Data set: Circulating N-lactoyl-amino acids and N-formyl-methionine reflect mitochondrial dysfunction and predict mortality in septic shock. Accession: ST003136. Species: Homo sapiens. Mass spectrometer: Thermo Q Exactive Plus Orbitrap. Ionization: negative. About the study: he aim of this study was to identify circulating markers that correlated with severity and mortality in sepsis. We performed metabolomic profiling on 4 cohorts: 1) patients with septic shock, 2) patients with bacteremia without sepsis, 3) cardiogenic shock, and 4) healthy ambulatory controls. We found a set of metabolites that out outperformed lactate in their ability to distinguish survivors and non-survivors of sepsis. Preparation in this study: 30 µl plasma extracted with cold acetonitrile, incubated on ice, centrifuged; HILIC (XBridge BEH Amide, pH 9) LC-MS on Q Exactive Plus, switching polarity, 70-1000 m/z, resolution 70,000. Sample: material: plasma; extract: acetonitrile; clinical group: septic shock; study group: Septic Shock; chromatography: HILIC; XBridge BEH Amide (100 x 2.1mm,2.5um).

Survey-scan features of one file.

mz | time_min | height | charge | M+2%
223.062 | 5.54 | 1.2e6 | - | -
316.031 | 5.54 | 1.0e6 | - | -
580.936 | 5.54 | 1.0e6 | - | -
511.985 | 5.54 | 1.0e6 | - | -
417.018 | 5.54 | 9.6e5 | - | -
156.985 | 5.56 | 2.1e6 | - | -
228.039 | 5.58 | 2.9e6 | 1 | -
158.970 | 5.58 | 2.4e6 | - | -
130.062 | 5.58 | 2.1e6 | - | -
137.996 | 5.58 | 1.8e6 | - | -
231.058 | 5.58 | 1.6e6 | - | -
133.081 | 5.58 | 1.3e6 | - | -
114.980 | 5.59 | 3.4e6 | 1 | 8
294.903 | 5.59 | 1.9e6 | 1 | 24
92.035 | 5.61 | 1.8e6 | - | -
119.017 | 5.61 | 1.8e6 | 1 | -
129.019 | 5.61 | 1.3e6 | 1 | -
201.124 | 5.61 | 1.1e6 | - | -
179.038 | 5.61 | 9.9e5 | - | -
165.040 | 5.63 | 8.2e6 | 1 | -
216.028 | 5.63 | 6.5e6 | 1 | 7
173.093 | 5.63 | 4.3e6 | 1 | -
248.065 | 5.63 | 2.6e6 | - | -
245.054 | 5.63 | 2.5e6 | - | -
275.065 | 5.65 | 1.1e7 | 1 | 7
229.175 | 5.65 | 4.9e6 | 1 | -
298.114 | 5.65 | 4.8e6 | 1 | -
195.051 | 5.65 | 4.6e6 | 1 | -
146.082 | 5.65 | 4.3e6 | 1 | -
152.120 | 5.65 | 1.8e6 | - | -
318.096 | 5.65 | 1.0e6 | - | -
118.051 | 5.67 | 6.9e7 | 1 | 1
220.119 | 5.67 | 8.9e6 | 1 | -
119.054 | 5.67 | 2.9e6 | 1 | -
304.134 | 5.67 | 2.1e6 | - | -
72.009 | 5.67 | 1.3e6 | - | -
145.014 | 5.69 | 1.0e7 | - | -
101.025 | 5.69 | 4.7e6 | - | -
315.042 | 5.69 | 1.9e6 | 1 | -
129.019 | 5.69 | 1.4e6 | - | -
127.051 | 5.71 | 5.1e6 | - | -
259.091 | 5.71 | 2.5e6 | - | -
182.032 | 5.71 | 2.1e6 | - | -
94.981 | 5.71 | 1.4e6 | 1 | -
320.997 | 5.73 | 9.1e6 | 1 | 7
200.054 | 5.73 | 7.9e6 | 1 | -
238.994 | 5.73 | 2.2e6 | - | -
170.043 | 5.73 | 2.0e6 | - | -
173.053 | 5.73 | 1.9e6 | - | -
360.989 | 5.73 | 1.3e6 | - | -
209.054 | 5.73 | 1.2e6 | - | -
282.057 | 5.73 | 1.1e6 | - | -
156.028 | 5.75 | 1.0e7 | 1 | -
158.034 | 5.75 | 9.6e6 | - | -
403.000 | 5.75 | 8.2e6 | 1 | 6
485.003 | 5.75 | 5.7e6 | - | -
76.032 | 5.75 | 3.9e6 | - | -
74.025 | 5.75 | 3.6e6 | - | -
567.006 | 5.75 | 3.6e6 | 1 | -
240.038 | 5.75 | 1.7e6 | - | -
364.060 | 5.75 | 1.0e6 | - | -
141.034 | 5.75 | 9.7e5 | - | -
322.040 | 5.77 | 3.1e6 | - | -
320.034 | 5.77 | 3.0e6 | 1 | -
402.037 | 5.77 | 2.6e6 | 1 | -
404.044 | 5.77 | 2.5e6 | - | -
238.031 | 5.77 | 1.8e6 | - | -
486.047 | 5.77 | 1.7e6 | - | -
291.007 | 5.77 | 1.7e6 | - | -
484.040 | 5.77 | 1.6e6 | 1 | -
141.008 | 5.77 | 1.5e6 | - | -
99.007 | 5.79 | 1.1e7 | - | -
127.001 | 5.79 | 4.9e6 | - | -
141.009 | 5.79 | 2.3e6 | - | -
74.025 | 5.79 | 2.1e6 | - | -
143.021 | 5.81 | 8.4e6 | - | -
82.003 | 5.81 | 1.2e6 | - | -
141.017 | 5.83 | 9.6e8 | - | -
224.023 | 5.83 | 1.1e7 | 1 | 2
552.036 | 5.83 | 6.7e6 | 1 | 3
471.034 | 5.83 | 2.6e6 | - | -
305.041 | 5.83 | 1.4e6 | - | -
305.009 | 5.83 | 1.2e6 | - | -
387.052 | 5.83 | 1.1e6 | - | -
124.002 | 5.85 | 3.1e7 | 1 | 1
634.039 | 5.85 | 3.6e6 | 1 | 5
288.008 | 5.85 | 2.8e6 | 1 | -
879.044 | 5.85 | 1.9e6 | 1 | -
206.005 | 5.85 | 1.8e6 | - | -
370.011 | 5.85 | 1.6e6 | - | -
615.995 | 5.85 | 1.2e6 | - | -
223.009 | 5.85 | 1.2e6 | - | -
387.000 | 5.85 | 1.1e6 | - | -
223.011 | 5.85 | 1.0e6 | - | -
985.008 | 5.85 | 9.9e5 | 1 | -
341.109 | 5.85 | 9.5e5 | - | -
141.011 | 5.86 | 7.0e6 | 1 | -
141.073 | 5.86 | 2.5e6 | - | -
373.010 | 5.86 | 1.3e6 | - | -
141.006 | 5.88 | 1.1e6 | - | -
